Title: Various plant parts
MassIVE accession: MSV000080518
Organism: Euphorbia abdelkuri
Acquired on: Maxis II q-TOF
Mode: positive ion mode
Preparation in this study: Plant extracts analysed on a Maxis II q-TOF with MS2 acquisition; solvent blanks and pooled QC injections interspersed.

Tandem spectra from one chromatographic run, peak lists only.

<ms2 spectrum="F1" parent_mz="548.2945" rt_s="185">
<mzs>83.0486 161.0964 175.0757 195.1170 223.1118 233.1324 237.1639 247.1484 251.1423 265.1594 266.1623 275.1391 283.1697 293.1548 294.1569 311.1671 312.1682 353.1743 371.1850 393.2053 411.2157 471.2372</mzs>
<intensities>4 4 3 4 4 3 5 7 4 17 4 12 10 45 8 100 20 8 10 4 3 5</intensities>
</ms2>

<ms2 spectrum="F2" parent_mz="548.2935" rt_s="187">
<mzs>83.0487 161.0962 223.1120 237.1643 247.1485 251.1425 265.1589 266.1623 275.1371 283.1694 293.1543 294.1570 311.1661 312.1679 353.1745 371.1849 393.2042 471.2371 473.2511</mzs>
<intensities>3 3 3 4 6 4 13 3 12 9 31 6 100 17 7 9 3 4 3</intensities>
</ms2>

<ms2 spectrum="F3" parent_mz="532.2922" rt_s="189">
<mzs>83.0484 235.1118 235.1481 249.1628 259.1470 265.1574 267.1736 277.1584 278.1607 293.1548 295.1686 296.1724 311.1633 312.1675 313.1797 319.1703 337.1783 355.1902 377.2096 437.2298 497.2520 498.2552</mzs>
<intensities>29 9 20 33 13 10 19 100 25 23 60 14 39 10 16 11 32 19 28 19 36 11</intensities>
</ms2>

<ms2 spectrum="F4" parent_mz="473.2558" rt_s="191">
<mzs>83.0479 175.0770 213.1274 225.1302 237.1287 247.1455 265.1608 267.1373 267.1778 275.1397 277.1536 279.1699 283.1656 293.1537 294.1541 295.1687 311.1613 312.1664 313.1783 353.1724 371.1823 473.2534</mzs>
<intensities>6 6 7 8 6 7 18 8 12 6 13 10 12 34 6 42 38 11 100 8 16 16</intensities>
</ms2>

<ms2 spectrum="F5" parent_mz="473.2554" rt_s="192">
<mzs>83.0480 195.1163 207.1190 209.1288 237.1644 265.1601 267.1409 267.1722 275.1402 277.1512 279.1748 283.1680 285.1872 293.1548 294.1563 295.1701 311.1630 312.1677 313.1788 353.1736 371.1835 473.2580</mzs>
<intensities>7 6 6 6 6 7 8 9 6 15 10 9 6 39 6 36 33 7 100 8 13 9</intensities>
</ms2>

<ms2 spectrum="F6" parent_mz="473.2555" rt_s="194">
<mzs>199.1114 211.1113 225.1259 237.1677 247.1443 251.1410 265.1559 267.1754 275.1371 277.1469 279.1783 283.1679 293.1527 294.1559 295.1696 297.1837 311.1639 313.1789 353.1717 371.1823 372.1858 473.2509</mzs>
<intensities>5 6 6 10 5 6 9 10 8 14 15 9 39 8 31 8 45 100 7 14 5 20</intensities>
</ms2>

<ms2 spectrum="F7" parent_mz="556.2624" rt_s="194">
<mzs>131.0485 243.1375 244.1463 245.1525 255.1373 283.1674 311.1655 312.1668 313.1757 329.1743 330.1762 333.1441 347.1869 389.1956 393.1662 394.1686 453.1862 454.1917 495.2305 519.2368 520.2376 556.2568</mzs>
<intensities>38 7 7 23 8 9 17 12 7 79 25 12 7 10 69 20 100 30 6 15 13 78</intensities>
</ms2>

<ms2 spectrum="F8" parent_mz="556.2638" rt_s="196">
<mzs>131.0492 244.1444 245.1524 283.1687 311.1652 312.1671 313.1771 329.1740 330.1777 333.1469 347.1824 365.1721 389.1921 393.1659 394.1703 453.1872 454.1903 495.2355 519.2335 520.2382 554.2444 556.2565</mzs>
<intensities>30 5 13 11 12 5 6 56 18 9 7 6 7 68 17 100 29 5 11 7 7 61</intensities>
</ms2>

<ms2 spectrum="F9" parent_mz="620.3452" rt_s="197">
<mzs>88.0747 89.0774 157.0630 265.1565 275.1433 283.1667 293.1529 311.1638 353.1736 371.1842 620.3412</mzs>
<intensities>100 7 4 6 3 3 13 17 4 3 6</intensities>
</ms2>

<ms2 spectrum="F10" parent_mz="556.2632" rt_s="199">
<mzs>131.0483 132.0507 155.0712 243.1370 245.1531 265.1588 283.1674 311.1645 329.1736 330.1771 333.1469 347.1852 365.1714 389.1954 393.1673 394.1707 453.1874 454.1901 495.2354 519.2369 520.2375 556.2582</mzs>
<intensities>25 4 5 4 14 4 8 11 33 14 9 4 6 5 71 19 100 25 4 7 6 71</intensities>
</ms2>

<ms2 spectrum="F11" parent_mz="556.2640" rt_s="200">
<mzs>131.0484 161.0970 243.1391 245.1544 283.1682 311.1632 312.1674 329.1741 330.1763 333.1448 347.1870 365.1718 389.1916 393.1668 394.1692 395.1708 453.1872 454.1900 455.1954 519.2348 520.2390 556.2570</mzs>
<intensities>26 4 6 13 9 11 6 49 13 10 4 7 5 69 23 4 100 28 5 11 5 68</intensities>
</ms2>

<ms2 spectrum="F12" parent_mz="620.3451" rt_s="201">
<mzs>88.0753 89.0788 157.0620 247.1489 265.1575 293.1537 294.1559 311.1637 353.1682 371.1860 517.2169 555.2551 620.3395</mzs>
<intensities>100 5 4 3 4 17 5 18 5 4 5 5 7</intensities>
</ms2>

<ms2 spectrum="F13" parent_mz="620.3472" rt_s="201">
<mzs>88.0746 89.0765 265.1581 293.1532 311.1632 353.1672 517.2181 578.2385 620.3459</mzs>
<intensities>100 4 7 15 15 3 5 3 4</intensities>
</ms2>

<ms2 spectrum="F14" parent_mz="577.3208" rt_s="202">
<mzs>83.0481 105.0331 247.1480 265.1588 267.1740 275.1415 293.1533 294.1565 295.1628 311.1621 313.1803 365.2102 381.2065 393.2048 394.2060 395.1847 411.2168 433.2217 455.2018 517.2199 518.2213</mzs>
<intensities>14 6 5 8 4 10 100 25 5 15 4 4 6 14 4 6 3 4 8 16 5</intensities>
</ms2>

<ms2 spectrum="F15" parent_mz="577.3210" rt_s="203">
<mzs>83.0485 105.0335 247.1485 265.1572 275.1427 293.1530 294.1560 295.1623 311.1639 312.1670 365.2101 381.2044 393.2053 394.2066 395.1803 455.2034 517.2171 518.2178</mzs>
<intensities>14 5 4 7 9 100 23 6 17 3 3 5 13 4 3 5 12 5</intensities>
</ms2>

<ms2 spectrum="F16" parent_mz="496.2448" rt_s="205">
<mzs>105.0342 106.0371 177.0916 187.1126 201.1294 215.1436 225.1249 225.1634 227.1450 229.1583 239.1428 257.1536 257.1907 267.1744 285.1848 295.1676 297.1783 313.1813 314.1884 395.1807 435.2094 496.2405</mzs>
<intensities>100 18 16 14 15 16 15 17 13 25 14 20 27 53 33 30 14 64 13 40 24 59</intensities>
</ms2>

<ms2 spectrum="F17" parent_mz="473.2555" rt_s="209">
<mzs>137.0965 175.0747 193.0925 213.1290 249.1645 255.1367 265.1583 267.1732 269.1582 277.1479 279.1697 283.1657 293.1523 294.1580 295.1668 297.1846 311.1634 312.1640 313.1794 371.1832 372.1874 473.2534</mzs>
<intensities>4 4 6 4 4 4 12 9 4 12 10 8 25 8 22 6 43 8 100 14 4 6</intensities>
</ms2>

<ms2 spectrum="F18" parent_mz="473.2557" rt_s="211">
<mzs>175.0736 193.0857 225.1272 237.1616 253.1209 265.1589 267.1401 267.1728 269.1914 277.1460 279.1718 283.1701 293.1551 294.1572 295.1680 297.1855 311.1641 312.1662 313.1793 371.1838 372.1842 473.2498</mzs>
<intensities>4 4 3 5 4 11 5 11 3 9 4 7 23 6 21 5 28 6 100 12 4 5</intensities>
</ms2>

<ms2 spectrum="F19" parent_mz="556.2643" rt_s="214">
<mzs>131.0489 243.1365 245.1530 255.1383 283.1696 311.1633 312.1655 329.1738 330.1779 333.1461 347.1848 365.1725 389.1938 393.1662 394.1687 453.1873 454.1901 455.1933 495.2315 519.2359 520.2388 556.2584</mzs>
<intensities>28 6 17 5 10 14 5 45 18 10 5 6 6 72 16 100 29 6 5 12 8 72</intensities>
</ms2>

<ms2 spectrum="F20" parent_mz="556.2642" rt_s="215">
<mzs>131.0489 161.0983 243.1391 245.1530 271.1323 283.1698 295.1686 311.1632 312.1684 329.1736 330.1773 333.1440 347.1839 365.1717 389.1943 393.1664 394.1711 453.1879 454.1888 519.2358 520.2387 556.2581</mzs>
<intensities>32 5 6 16 5 10 5 15 6 60 18 12 6 7 6 70 17 100 29 11 7 78</intensities>
</ms2>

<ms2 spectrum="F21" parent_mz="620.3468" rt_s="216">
<mzs>88.0752 89.0787 265.1621 293.1531 311.1631 353.1726 620.3392</mzs>
<intensities>100 5 4 12 13 3 5</intensities>
</ms2>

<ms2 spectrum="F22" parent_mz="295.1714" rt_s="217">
<mzs>105.0670 143.0846 161.0960 162.0985 171.1162 175.1095 177.0893 181.1024 193.0993 199.1056 203.1070 204.1087 211.1154 217.1569 221.1165 222.1227 235.1726 238.1436 267.1725 277.1801 278.1887 295.1670</mzs>
<intensities>10 4 100 13 6 5 3 4 4 3 43 9 4 6 25 5 5 8 7 21 5 39</intensities>
</ms2>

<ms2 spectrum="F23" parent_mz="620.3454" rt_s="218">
<mzs>88.0752 89.0790 157.0611 265.1612 283.1690 293.1530 311.1635 312.1691 555.2546 620.3416</mzs>
<intensities>100 3 3 4 4 14 15 4 5 8</intensities>
</ms2>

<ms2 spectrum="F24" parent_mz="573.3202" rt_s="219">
<mzs>105.0323 159.0820 187.1133 225.1304 227.1439 243.1341 249.1597 267.1726 277.1613 285.1838 293.1562 295.1686 311.1660 312.1726 313.1794 314.1835 331.1887 355.1864 373.2047 433.2231 495.2496 571.2346</mzs>
<intensities>18 5 7 8 6 6 5 16 10 8 6 25 6 5 100 14 7 9 5 15 6 24</intensities>
</ms2>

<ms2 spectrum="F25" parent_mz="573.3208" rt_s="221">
<mzs>83.0474 105.0346 109.0668 123.0778 187.1105 197.1311 225.1256 229.1600 249.1597 267.1736 277.1593 285.1847 293.1544 295.1703 296.1721 311.1588 312.1672 313.1791 314.1843 355.1906 373.2020 433.2225</mzs>
<intensities>4 11 6 5 5 4 5 5 5 24 11 11 6 21 5 6 6 100 21 8 9 9</intensities>
</ms2>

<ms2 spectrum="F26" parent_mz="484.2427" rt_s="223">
<mzs>313.1770 335.1608 336.1650 395.1821 396.1855 409.3857 423.2140 424.2142 484.2365</mzs>
<intensities>4 42 9 91 24 5 18 4 100</intensities>
</ms2>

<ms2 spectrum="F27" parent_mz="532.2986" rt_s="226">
<mzs>83.0489 195.1183 219.1170 223.1117 225.1264 235.1109 249.1639 267.1738 269.1175 277.1585 278.1630 295.1692 296.1728 313.1800 337.1796 355.1893 356.1917 377.2107 395.2195 455.2408 515.2637 532.2949</mzs>
<intensities>12 7 7 9 7 10 32 31 7 100 23 95 23 16 19 45 9 11 10 14 9 12</intensities>
</ms2>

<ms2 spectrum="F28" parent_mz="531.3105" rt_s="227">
<mzs>83.0485 195.1151 221.1323 223.1099 235.1120 249.1625 250.1687 253.1217 267.1728 277.1589 278.1613 295.1683 296.1708 313.1814 327.1947 337.1790 355.1895 356.1894 377.2135 395.2270 455.2392 531.3063</mzs>
<intensities>10 7 7 8 10 32 7 8 29 85 23 100 15 18 10 15 38 7 12 7 13 52</intensities>
</ms2>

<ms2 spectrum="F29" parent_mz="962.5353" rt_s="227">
<mzs>267.1744 295.1698 313.1833 314.1839 355.1902 395.2215 473.2539 474.2563</mzs>
<intensities>4 13 100 20 3 3 23 5</intensities>
</ms2>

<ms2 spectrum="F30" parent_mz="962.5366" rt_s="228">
<mzs>267.1747 295.1702 296.1725 313.1835 314.1840 355.1902 395.2206 473.2541 474.2564</mzs>
<intensities>4 15 3 100 25 4 4 28 6</intensities>
</ms2>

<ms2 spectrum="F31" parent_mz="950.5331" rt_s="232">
<mzs>267.1748 295.1691 296.1724 313.1803 314.1831 355.1895 461.2516 473.2523 474.2541</mzs>
<intensities>4 16 3 100 21 3 6 14 4</intensities>
</ms2>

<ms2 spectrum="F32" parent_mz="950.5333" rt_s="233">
<mzs>267.1745 295.1693 296.1715 313.1805 314.1833 355.1889 461.2516 473.2526 474.2560</mzs>
<intensities>4 15 3 100 21 3 6 14 4</intensities>
</ms2>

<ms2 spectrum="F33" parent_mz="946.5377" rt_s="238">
<mzs>209.1321 251.1793 252.1819 267.1734 269.1901 277.1472 279.1742 280.1779 295.1689 297.1841 298.1882 311.2003 313.1796 314.1824 339.1948 340.1965 357.2046 358.2101 379.2242 457.2543 473.2507 474.2545</mzs>
<intensities>4 18 3 3 8 6 59 12 14 46 9 11 100 22 19 4 22 5 8 8 17 5</intensities>
</ms2>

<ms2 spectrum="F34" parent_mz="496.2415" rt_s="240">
<mzs>251.1488 279.1665 295.1674 297.1786 298.1827 313.1780 314.1822 315.1861 316.1887 317.1898 335.1596 336.1640 395.1820 396.1869 397.1896 435.2137 436.2147 477.2719 496.2372</mzs>
<intensities>5 3 8 5 3 27 8 13 7 11 39 7 90 24 3 13 4 4 100</intensities>
</ms2>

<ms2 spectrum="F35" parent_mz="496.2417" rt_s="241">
<mzs>105.0315 249.1672 251.1436 277.1569 279.1721 295.1684 296.1729 297.1823 307.1691 313.1791 314.1811 315.1850 316.1868 317.1892 335.1603 336.1596 395.1816 396.1840 435.2119 436.2175 477.2578 496.2375</mzs>
<intensities>4 5 5 4 5 10 5 4 4 25 12 16 15 8 32 5 93 22 11 5 4 100</intensities>
</ms2>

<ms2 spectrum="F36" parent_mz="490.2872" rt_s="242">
<mzs>253.1219 267.1746 277.1584 285.1846 295.1697 296.1725 313.1834 314.1844 315.1855 355.1891 395.2207 473.2540 474.2558</mzs>
<intensities>3 8 4 4 27 6 100 46 4 4 3 18 5</intensities>
</ms2>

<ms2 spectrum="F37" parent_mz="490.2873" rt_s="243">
<mzs>253.1230 267.1748 277.1590 285.1852 295.1705 296.1730 313.1829 314.1848 315.1857 355.1898 395.2213 473.2539 474.2563</mzs>
<intensities>3 8 4 4 30 6 100 47 4 5 3 18 4</intensities>
</ms2>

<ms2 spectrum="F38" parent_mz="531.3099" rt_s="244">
<mzs>119.0916 157.1096 159.0782 235.1152 235.1542 236.1170 239.1073 239.1791 249.1673 253.1156 259.1450 267.1727 277.1600 279.1681 280.1492 281.1359 295.1669 313.1869 314.1804 337.1767 338.1775 531.3026</mzs>
<intensities>3 5 5 2 3 2 4 2 3 3 2 9 12 2 5 3 27 12 4 3 2 100</intensities>
</ms2>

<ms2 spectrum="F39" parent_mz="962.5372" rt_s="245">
<mzs>267.1747 295.1699 296.1729 313.1835 314.1842 355.1903 395.2213 473.2542 474.2564</mzs>
<intensities>5 20 4 100 35 5 5 34 7</intensities>
</ms2>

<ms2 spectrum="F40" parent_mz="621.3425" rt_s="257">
<mzs>83.0472 159.1177 173.0999 215.1414 225.1366 227.1459 249.1599 267.1750 277.1554 285.1877 295.1687 296.1693 313.1781 314.1861 317.1428 373.2066 433.2226 455.2006 503.2612 504.2649 515.2504 604.2680</mzs>
<intensities>12 14 13 12 39 16 16 66 24 28 79 11 100 12 12 15 12 17 79 22 19 13</intensities>
</ms2>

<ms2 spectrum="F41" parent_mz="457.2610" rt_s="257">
<mzs>121.1014 157.1022 189.0895 195.1170 209.0801 209.1337 223.1051 237.1276 251.1792 252.1831 266.1390 269.1886 277.1442 279.1745 280.1764 297.1842 298.1883 311.1971 339.1976 357.2068 379.2243 382.2159</mzs>
<intensities>10 9 6 11 8 21 7 15 63 10 10 26 13 94 23 100 21 8 9 8 10 7</intensities>
</ms2>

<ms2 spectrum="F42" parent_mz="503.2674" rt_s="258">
<mzs>161.0946 173.0963 187.1124 201.1280 225.1309 225.1634 235.1461 239.1420 249.1608 267.1733 268.1798 277.1604 285.1819 286.1877 295.1684 296.1715 313.1811 314.1838 331.1875 355.1859 373.2009 503.2614</mzs>
<intensities>18 10 15 10 18 11 10 10 13 60 15 13 37 11 80 15 100 12 12 16 25 39</intensities>
</ms2>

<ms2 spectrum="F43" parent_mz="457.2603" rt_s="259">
<mzs>83.0492 107.0853 121.1010 189.0891 209.1323 223.1165 237.1293 248.1245 251.1796 252.1814 261.1667 266.1350 269.1905 277.1453 279.1725 280.1764 297.1838 298.1852 311.1998 357.2037 379.2240 382.2221</mzs>
<intensities>14 8 7 6 26 10 16 9 64 12 6 15 27 19 83 24 100 18 11 9 10 33</intensities>
</ms2>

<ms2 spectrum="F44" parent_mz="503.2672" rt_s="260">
<mzs>161.0973 187.1113 197.1294 211.1118 229.1213 229.1568 239.1427 239.1795 249.1643 253.1578 255.1309 267.1741 277.1617 285.1834 295.1695 296.1779 313.1789 314.1833 331.1878 355.1898 373.1983 503.2613</mzs>
<intensities>15 8 8 8 11 15 11 14 8 9 11 55 16 32 51 13 100 13 17 13 14 44</intensities>
</ms2>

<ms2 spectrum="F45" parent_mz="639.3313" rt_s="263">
<mzs>88.0752 131.0492 162.1068 165.0891 177.0952 237.1261 239.1405 267.1757 285.2198 295.1711 313.1839 314.1833 331.1904 373.1996 375.0950 417.1061 517.2584 563.2664 577.1844 579.1803 585.2664 597.2555</mzs>
<intensities>100 17 5 5 6 5 6 8 5 21 20 8 6 26 5 5 6 6 8 4 6 7</intensities>
</ms2>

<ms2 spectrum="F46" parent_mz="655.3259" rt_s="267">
<mzs>74.0935 102.0904 105.0314 119.0882 147.0256 158.1035 159.9978 226.1423 229.1641 249.1679 267.1738 277.1495 295.1673 296.1669 313.1786 355.1873 373.1987 475.2233 537.2441 594.1829 597.2672 598.2737</mzs>
<intensities>15 26 47 12 15 15 56 15 11 14 38 16 38 19 50 15 26 24 100 12 81 28</intensities>
</ms2>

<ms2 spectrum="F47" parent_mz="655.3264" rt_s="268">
<mzs>105.0318 131.0497 159.0796 159.9994 225.1293 239.1436 240.1484 265.1711 267.1726 268.1762 295.1673 296.1652 313.1734 314.1864 331.1921 537.2426 538.2526 577.2432 594.1811 596.2095 597.2607 598.2621</mzs>
<intensities>18 25 18 24 21 16 16 15 60 21 46 16 25 14 19 100 41 21 17 15 68 24</intensities>
</ms2>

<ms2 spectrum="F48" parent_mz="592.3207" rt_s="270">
<mzs>83.0492 161.0965 187.1117 201.1278 225.1277 229.1590 239.1429 249.1638 253.1586 267.1751 268.1778 277.1587 285.1852 295.1702 296.1724 313.1806 314.1833 331.1902 355.1899 373.2002 515.2651 516.2682</mzs>
<intensities>62 15 9 11 13 13 12 13 10 51 10 15 24 63 14 57 11 11 17 14 100 45</intensities>
</ms2>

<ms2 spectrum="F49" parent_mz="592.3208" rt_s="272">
<mzs>83.0493 161.0964 187.1121 201.1275 225.1275 229.1589 239.1436 249.1636 253.1589 267.1750 268.1779 277.1587 285.1848 295.1701 296.1732 313.1807 314.1831 331.1899 355.1903 373.2007 515.2653 516.2687</mzs>
<intensities>71 15 10 11 13 13 13 12 10 51 10 16 23 67 13 56 12 11 17 14 100 52</intensities>
</ms2>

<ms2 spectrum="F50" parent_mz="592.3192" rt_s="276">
<mzs>83.0490 161.0963 201.1274 225.1277 229.1587 239.1431 249.1639 253.1583 267.1743 277.1590 285.1848 295.1697 296.1726 313.1803 314.1828 331.1903 355.1895 373.2001 415.2106 475.2320 515.2645 516.2646</mzs>
<intensities>50 13 9 11 11 11 11 9 38 14 21 49 12 44 10 10 16 13 9 25 100 24</intensities>
</ms2>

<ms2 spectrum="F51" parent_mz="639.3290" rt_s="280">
<mzs>83.0482 124.0394 125.0418 229.1208 229.1592 239.1373 239.1820 257.1141 257.1908 267.1737 268.1781 277.1529 285.1794 295.1680 313.1836 314.1810 373.1982 517.2839 518.2789 537.2520 538.2568 597.2620</mzs>
<intensities>22 100 9 9 18 11 11 9 14 47 10 9 19 39 39 17 23 34 30 13 10 14</intensities>
</ms2>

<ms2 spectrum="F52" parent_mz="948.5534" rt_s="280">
<mzs>83.0496 237.1273 251.1788 269.1174 269.1883 279.1741 280.1772 295.1688 297.1841 298.1878 313.1796 314.1823 339.1948 357.2048 379.2252 380.2307 457.2572 458.2602 474.2833 475.2771 476.2751 492.2938</mzs>
<intensities>4 12 3 5 5 100 19 12 21 4 65 13 4 8 15 4 15 4 40 20 4 4</intensities>
</ms2>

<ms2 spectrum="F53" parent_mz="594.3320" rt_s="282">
<mzs>83.0485 161.0962 225.1275 229.1589 239.1433 249.1638 267.1748 268.1772 277.1581 285.1850 295.1693 296.1724 313.1801 314.1829 331.1895 355.1902 373.1998 475.2319 515.2628 516.2658 517.2784 518.2810</mzs>
<intensities>30 27 25 25 21 22 80 20 23 46 89 25 96 27 22 29 31 30 43 26 100 28</intensities>
</ms2>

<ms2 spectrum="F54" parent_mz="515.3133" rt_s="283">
<mzs>83.0484 161.0965 211.1116 225.1256 229.1603 239.1411 239.1796 249.1595 253.1581 257.1512 257.1876 267.1759 277.1623 279.1741 285.1836 295.1676 313.1774 331.1897 355.1887 373.1980 513.2267 515.3064</mzs>
<intensities>21 13 9 10 15 10 12 13 11 11 10 52 21 13 21 100 46 12 19 14 21 52</intensities>
</ms2>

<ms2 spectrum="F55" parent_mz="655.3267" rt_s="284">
<mzs>99.0799 105.0324 157.1216 159.9984 161.0041 161.0941 177.0913 253.1576 267.1746 295.1679 313.1802 331.1946 355.1865 415.2124 475.2280 476.2310 477.2414 537.2545 577.1882 594.1705 595.1974 597.2690</mzs>
<intensities>18 68 43 100 34 24 19 23 48 61 66 18 17 20 24 19 20 56 20 22 17 20</intensities>
</ms2>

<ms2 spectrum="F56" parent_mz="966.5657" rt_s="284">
<mzs>267.1736 277.1573 295.1689 296.1722 313.1797 314.1825 397.2361 475.2672 476.2700 492.2934</mzs>
<intensities>5 3 22 5 100 22 3 15 4 5</intensities>
</ms2>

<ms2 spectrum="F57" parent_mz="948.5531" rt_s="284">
<mzs>237.1279 251.1810 255.1366 267.1730 269.1160 269.1889 279.1744 280.1774 295.1679 297.1841 298.1883 313.1794 314.1829 337.1777 339.1938 357.2036 379.2263 457.2567 458.2587 474.2832 475.2800</mzs>
<intensities>11 4 3 3 4 5 100 20 12 22 5 65 13 3 5 8 13 15 4 39 18</intensities>
</ms2>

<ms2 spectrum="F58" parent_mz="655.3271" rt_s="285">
<mzs>99.0808 105.0329 131.0491 157.1216 159.9950 160.9982 161.0965 225.1300 257.1876 267.1781 277.1563 285.1834 295.1682 313.1810 355.1895 373.2005 475.2314 537.2450 538.2522 594.1862 595.1978 597.2628</mzs>
<intensities>14 56 18 18 58 28 21 22 15 20 22 21 36 35 17 15 17 100 24 33 18 20</intensities>
</ms2>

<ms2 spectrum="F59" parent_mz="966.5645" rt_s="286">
<mzs>267.1738 295.1689 296.1709 313.1800 314.1828 397.2359 475.2663 476.2708 492.2945</mzs>
<intensities>6 21 4 100 22 3 15 4 6</intensities>
</ms2>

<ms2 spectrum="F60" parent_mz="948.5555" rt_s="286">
<mzs>83.0489 237.1269 251.1794 267.1750 269.1168 269.1902 279.1744 280.1772 295.1683 297.1841 298.1886 313.1793 314.1829 339.1930 357.2047 379.2251 457.2564 458.2599 474.2840 475.2783 476.2758 492.2934</mzs>
<intensities>4 11 4 3 4 7 100 21 12 20 4 69 14 3 8 14 14 4 37 18 4 3</intensities>
</ms2>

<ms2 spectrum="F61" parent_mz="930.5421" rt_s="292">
<mzs>237.1276 251.1786 269.1174 269.1879 279.1745 280.1779 297.1838 298.1883 339.1941 357.2043 379.2255 380.2281 457.2577 458.2599 474.2837 475.2858</mzs>
<intensities>11 3 5 6 100 20 23 5 4 9 15 4 17 4 51 13</intensities>
</ms2>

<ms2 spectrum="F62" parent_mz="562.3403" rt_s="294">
<mzs>88.0751 89.0761 131.0485 132.0551 157.0648 171.1179 175.0772 211.1098 225.1278 227.1077 237.1276 239.1425 239.1755 249.1643 267.1740 268.1814 277.1577 295.1684 296.1747 313.1774 314.1808 431.2078</mzs>
<intensities>100 6 32 4 28 3 4 4 7 4 5 5 6 6 35 4 7 53 6 24 5 3</intensities>
</ms2>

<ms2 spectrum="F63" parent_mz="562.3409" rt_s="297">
<mzs>88.0751 89.0774 131.0484 157.0654 211.1118 227.1062 267.1752 277.1574 295.1686 313.1809 314.1833</mzs>
<intensities>100 3 5 11 3 4 13 4 26 14 3</intensities>
</ms2>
